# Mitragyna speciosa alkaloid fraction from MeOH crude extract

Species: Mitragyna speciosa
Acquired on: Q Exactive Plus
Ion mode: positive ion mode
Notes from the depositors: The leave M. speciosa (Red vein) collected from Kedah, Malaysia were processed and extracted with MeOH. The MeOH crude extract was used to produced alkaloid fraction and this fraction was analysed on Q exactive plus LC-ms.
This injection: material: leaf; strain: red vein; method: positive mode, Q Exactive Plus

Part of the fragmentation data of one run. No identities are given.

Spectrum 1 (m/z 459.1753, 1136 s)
mass = [229.097, 230.100, 351.134, 174.091, 201.102, 413.135, 395.123, 427.150, 200.071, 199.086, 352.136, 188.070, 214.073, 184.076, 200.094]
rel = [100, 16, 11, 8, 6, 5, 4, 4, 3, 3, 3, 2, 2, 2, 2]

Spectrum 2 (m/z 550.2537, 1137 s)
mass = [173.081, 550.255, 155.070, 389.180, 217.107, 380.160, 517.228, 111.044, 345.155, 267.113, 129.055, 268.120, 381.164, 226.086, 83.049, 407.193, 101.060, 261.134, 127.075, 535.238, 433.177]
rel = [100, 84, 42, 29, 21, 19, 17, 16, 7, 6, 6, 5, 5, 5, 4, 4, 3, 3, 3, 2, 2]

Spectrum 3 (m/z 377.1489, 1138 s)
mass = [377.149, 346.155, 362.126, 375.134, 345.123, 363.130, 347.102, 330.125, 361.118, 347.157, 360.108, 319.143, 348.108, 359.102, 287.117, 333.086, 317.129, 331.129, 302.104, 318.159, 335.103, 289.132, 320.080, 332.079, 303.143, 303.111, 349.118, 274.110, 116.019]
rel = [100, 21, 16, 9, 7, 6, 5, 4, 4, 3, 3, 3, 3, 2, 2, 2, 2, 2, 2, 1, 1, 1, 1, 1, 1, 1, 1, 1, 1]

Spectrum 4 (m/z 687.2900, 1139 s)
mass = [399.228, 687.291, 174.091, 400.230, 226.144, 238.143, 110.097, 200.107, 367.201, 397.211, 175.095, 202.123, 168.102, 115.040, 129.055, 239.149, 685.273, 398.217, 194.118, 159.068, 56.050, 188.107, 75.044, 368.207, 227.147, 236.126, 328.154, 171.102]
rel = [100, 85, 60, 29, 28, 26, 17, 10, 8, 7, 6, 4, 4, 4, 3, 3, 3, 3, 3, 3, 3, 3, 3, 3, 3, 2, 2, 2]

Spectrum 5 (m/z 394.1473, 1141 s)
mass = [394.145, 350.126, 75.044, 289.133, 380.172, 361.117, 351.130, 321.159, 365.150, 279.149, 335.101, 336.110, 377.149, 212.093, 349.116, 237.101, 335.175, 251.117, 352.131, 381.173, 290.134, 362.119, 320.150, 378.157, 366.150, 263.118, 319.142, 307.107, 363.132, 364.139, 350.087, 346.129, 264.125, 379.163, 303.147, 287.117]
rel = [100, 97, 85, 62, 49, 36, 32, 23, 21, 20, 19, 19, 18, 14, 14, 13, 11, 10, 10, 10, 9, 8, 8, 8, 8, 8, 7, 7, 7, 6, 6, 6, 5, 5, 4, 4]

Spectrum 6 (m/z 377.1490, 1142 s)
mass = [377.149, 346.155, 362.126, 363.131, 347.102, 375.133, 361.116, 330.126, 345.122, 319.142, 348.108, 347.155, 331.130, 333.087, 359.103, 360.109, 349.115, 335.103, 332.079, 303.148, 318.163, 305.127, 364.139, 302.104, 320.080, 317.127, 362.172, 344.139, 75.044, 287.117, 289.135, 334.091, 337.123, 71.998, 120.140]
rel = [100, 20, 18, 9, 6, 5, 5, 5, 3, 3, 3, 2, 2, 2, 2, 2, 2, 2, 2, 1, 1, 1, 1, 1, 1, 1, 1, 1, 1, 1, 1, 1, 1, 1, 1]

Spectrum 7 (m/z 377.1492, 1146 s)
mass = [377.149, 346.155, 362.126, 363.131, 347.103, 375.134, 361.117, 330.124, 347.156, 348.107, 333.085, 331.129, 319.145, 345.124, 349.115, 360.109, 364.141, 335.101, 359.102, 332.077, 320.079, 305.127, 328.669, 303.148, 106.994, 170.079]
rel = [100, 17, 17, 8, 7, 5, 5, 4, 2, 2, 2, 2, 2, 2, 2, 2, 1, 1, 1, 1, 1, 1, 1, 1, 1, 1]

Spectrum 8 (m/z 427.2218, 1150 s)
mass = [279.149, 280.153, 395.200, 387.191, 263.118, 250.122, 396.200, 228.089, 182.118, 309.088, 264.126, 395.154, 397.213, 353.187, 75.044, 311.139, 229.094, 355.165, 226.145, 265.129, 338.157, 367.163, 323.103, 381.178, 420.200, 138.092, 277.132, 282.070, 281.161]
rel = [100, 23, 18, 8, 7, 6, 6, 5, 5, 4, 4, 4, 4, 3, 3, 3, 3, 3, 3, 2, 2, 2, 2, 2, 2, 2, 2, 2, 2]

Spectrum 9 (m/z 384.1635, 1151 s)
mass = [367.165, 368.169, 365.149, 292.156, 263.118, 323.176, 307.107, 323.139, 337.153, 369.173, 305.127, 366.152, 293.160, 351.171, 279.150, 307.143, 281.165, 264.121, 295.144, 279.114, 267.149, 335.138, 324.178, 265.133, 294.134, 251.119, 308.148]
rel = [100, 35, 26, 23, 19, 14, 10, 10, 7, 7, 7, 7, 6, 6, 6, 5, 5, 5, 4, 4, 4, 3, 3, 3, 3, 2, 2]

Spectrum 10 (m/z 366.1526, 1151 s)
mass = [307.144, 335.139, 308.147, 336.142, 305.128, 291.112, 292.120, 333.123, 306.131, 366.152]
rel = [100, 61, 16, 11, 9, 5, 5, 4, 3, 3]

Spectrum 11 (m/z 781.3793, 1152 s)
mass = [385.176, 386.179, 283.144, 397.212, 781.380, 369.144, 263.117, 398.215, 292.156, 387.181, 284.147, 174.091, 307.108]
rel = [100, 23, 14, 10, 6, 5, 3, 3, 3, 2, 2, 2, 2]

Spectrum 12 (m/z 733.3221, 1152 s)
mass = [367.165, 307.144, 335.139, 368.168, 308.147, 336.143, 369.171, 305.129]
rel = [100, 51, 40, 26, 11, 9, 3, 2]

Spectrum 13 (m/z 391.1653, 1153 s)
mass = [385.176, 283.144, 386.179, 281.165, 227.118, 263.118, 381.180, 359.138, 369.145, 174.091, 292.157, 149.023, 339.134, 323.175, 325.155, 279.149, 382.186, 370.149, 321.124, 214.110, 307.107, 387.180, 267.113, 212.094, 238.145, 282.168, 307.143, 343.107, 190.086, 284.147, 253.135, 255.112, 264.121, 383.194, 75.044, 213.102]
rel = [100, 25, 22, 15, 14, 14, 11, 8, 7, 7, 7, 6, 5, 5, 5, 5, 4, 4, 4, 4, 4, 4, 3, 3, 3, 3, 3, 3, 3, 3, 3, 2, 2, 2, 2, 2]

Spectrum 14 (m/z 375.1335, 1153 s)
mass = [375.134, 360.110, 359.102, 361.115, 362.125, 273.102, 347.102, 274.107, 343.109, 317.093, 300.087, 345.122, 301.096, 272.093, 332.078, 332.114, 333.087]
rel = [100, 31, 15, 11, 9, 7, 4, 2, 1, 1, 1, 1, 1, 1, 1, 1, 1]

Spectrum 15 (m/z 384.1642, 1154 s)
mass = [367.165, 368.170, 292.157, 323.174, 263.118, 307.107, 369.173, 365.149, 279.113, 279.150, 351.170, 264.121, 293.162, 324.180, 335.139, 281.164, 323.139, 251.118, 295.143, 267.149, 213.101, 339.172, 352.175, 307.140, 239.119, 280.152]
rel = [100, 36, 22, 15, 15, 9, 8, 6, 6, 6, 6, 5, 5, 5, 4, 4, 4, 3, 3, 3, 3, 3, 3, 3, 3, 3]

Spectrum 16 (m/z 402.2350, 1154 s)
mass = [400.231, 174.091, 175.095, 239.147, 227.147, 110.096, 226.144, 238.143, 402.236, 176.097, 368.205, 111.100, 329.157, 129.055, 75.044, 240.150, 159.068, 228.150, 160.072, 115.039, 201.110, 84.081, 200.106, 369.208]
rel = [100, 38, 35, 13, 12, 10, 9, 8, 7, 6, 5, 5, 4, 4, 3, 3, 3, 3, 3, 3, 3, 3, 3, 2]

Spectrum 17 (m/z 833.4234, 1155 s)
mass = [399.228, 174.091, 400.231, 226.144, 238.144, 110.096, 367.202, 328.154, 175.094]
rel = [100, 25, 23, 11, 10, 4, 4, 2, 2]

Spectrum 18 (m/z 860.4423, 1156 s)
mass = [399.228, 400.231, 174.091, 226.144, 397.212, 238.144, 367.201, 110.097, 328.154, 175.095, 398.214, 401.235]
rel = [100, 26, 20, 9, 8, 7, 3, 3, 3, 2, 2, 2]

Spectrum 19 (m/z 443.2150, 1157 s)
mass = [397.212, 443.218, 398.216, 227.118, 190.086, 415.223, 238.144, 281.165, 381.181, 365.186, 383.195, 399.222, 174.091, 110.096, 226.144, 416.226, 186.091, 382.186, 198.092, 75.044, 70.065, 395.197, 212.094, 282.167, 115.039, 162.055, 228.121, 123.080]
rel = [100, 77, 35, 16, 14, 11, 11, 10, 9, 5, 5, 4, 4, 4, 4, 4, 4, 4, 3, 3, 3, 2, 2, 2, 2, 2, 2, 2]

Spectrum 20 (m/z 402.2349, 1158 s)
mass = [400.231, 174.091, 175.095, 239.147, 227.147, 226.144, 110.097, 238.144, 402.237, 368.205, 176.097, 329.158, 111.100, 159.068, 75.044, 129.055, 84.081, 160.072, 200.106, 201.110, 228.149, 240.150, 369.208, 168.102, 95.049]
rel = [100, 35, 34, 13, 12, 11, 8, 8, 7, 6, 5, 5, 4, 3, 3, 3, 3, 3, 3, 2, 2, 2, 2, 2, 2]

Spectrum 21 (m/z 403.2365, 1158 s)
mass = [401.233, 175.095, 174.091, 176.098, 227.147, 240.150, 239.147, 228.149, 110.096, 369.208, 226.144, 111.100, 403.239, 238.143, 330.159, 75.044, 159.068, 160.072, 201.110, 84.081, 129.055]
rel = [100, 28, 24, 15, 8, 8, 8, 8, 7, 5, 5, 4, 4, 3, 3, 3, 3, 2, 2, 2, 2]

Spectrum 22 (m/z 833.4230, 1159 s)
mass = [399.228, 174.091, 400.231, 238.144, 226.144, 110.097, 367.201, 328.155, 401.232]
rel = [100, 21, 21, 9, 9, 3, 3, 2, 2]

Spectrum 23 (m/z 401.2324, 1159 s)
mass = [399.228, 174.091, 226.144, 238.144, 175.095, 110.096, 401.233, 159.068, 129.055, 367.201, 239.147, 200.107, 328.154, 227.147, 75.044, 115.039, 188.107, 84.081, 168.102, 95.049, 160.075, 329.157, 368.206, 186.091, 296.128]
rel = [100, 66, 20, 18, 14, 13, 9, 6, 5, 5, 5, 5, 4, 4, 4, 3, 3, 3, 3, 3, 3, 2, 2, 2, 2]

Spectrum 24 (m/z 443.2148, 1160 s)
mass = [397.212, 443.218, 398.217, 190.086, 227.118, 415.223, 281.164, 238.144, 381.181, 75.044, 383.197, 174.092, 399.221, 226.143, 110.097, 365.186, 382.188, 395.196, 416.226, 214.111, 186.091, 212.094, 228.121, 115.039, 138.091, 198.091, 279.150, 123.080]
rel = [100, 81, 41, 15, 15, 14, 12, 11, 8, 7, 6, 5, 5, 5, 5, 5, 4, 3, 3, 3, 3, 3, 2, 2, 2, 2, 2, 2]

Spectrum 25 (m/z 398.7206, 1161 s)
mass = [174.091, 226.143, 238.144, 110.096, 367.201, 175.095, 328.154, 159.068, 200.107, 129.055, 75.044, 115.039, 84.081, 168.102, 160.076, 188.107, 95.049, 239.147, 227.147, 270.111, 186.091, 56.050, 194.117, 199.099, 296.128, 212.106, 177.091, 117.070, 266.154, 155.070, 146.096]
rel = [100, 30, 28, 19, 10, 10, 9, 7, 7, 7, 5, 5, 5, 4, 4, 4, 3, 3, 3, 3, 3, 3, 3, 3, 3, 3, 2, 2, 2, 2, 2]

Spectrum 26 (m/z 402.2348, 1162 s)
mass = [400.231, 174.091, 175.095, 227.147, 239.147, 110.096, 226.144, 238.144, 402.237, 368.205, 176.097, 111.100, 129.055, 75.044, 159.068, 160.072, 84.081, 329.157, 240.149, 200.106, 115.039, 201.111, 228.149, 369.207, 168.102, 56.050, 95.049]
rel = [100, 42, 39, 11, 11, 10, 8, 8, 7, 5, 5, 5, 5, 4, 4, 4, 3, 3, 3, 3, 3, 3, 3, 2, 2, 2, 2]

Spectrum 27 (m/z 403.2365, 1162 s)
mass = [401.234, 175.095, 174.091, 176.098, 227.147, 239.147, 110.096, 240.149, 228.149, 369.207, 111.100, 226.144, 403.239, 238.143, 330.159, 160.072, 129.055, 159.068, 75.044, 84.081]
rel = [100, 27, 23, 14, 8, 7, 7, 7, 7, 5, 4, 4, 4, 4, 3, 3, 2, 2, 2, 2]

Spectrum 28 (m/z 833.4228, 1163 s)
mass = [399.228, 174.091, 400.231, 226.144, 238.144, 110.097, 367.201, 328.155, 175.095]
rel = [100, 21, 21, 10, 9, 4, 3, 3, 2]

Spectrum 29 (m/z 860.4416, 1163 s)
mass = [399.228, 400.231, 174.091, 226.144, 238.144, 397.212, 110.097, 367.201, 328.154, 175.095, 401.234, 398.216]
rel = [100, 26, 22, 10, 10, 9, 4, 3, 3, 2, 2, 2]

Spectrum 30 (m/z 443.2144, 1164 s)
mass = [397.212, 443.218, 398.217, 190.086, 227.118, 415.222, 238.144, 281.165, 381.180, 399.222, 383.195, 110.096, 365.185, 226.143, 174.091, 75.044, 382.185, 416.229, 395.197, 214.110, 212.095, 198.092, 229.097, 228.123, 201.102, 191.090, 213.101, 115.039, 279.149, 186.092, 123.081]
rel = [100, 79, 42, 16, 15, 12, 11, 10, 9, 7, 6, 6, 6, 5, 5, 5, 4, 4, 3, 3, 3, 3, 3, 3, 3, 2, 2, 2, 2, 2, 2]
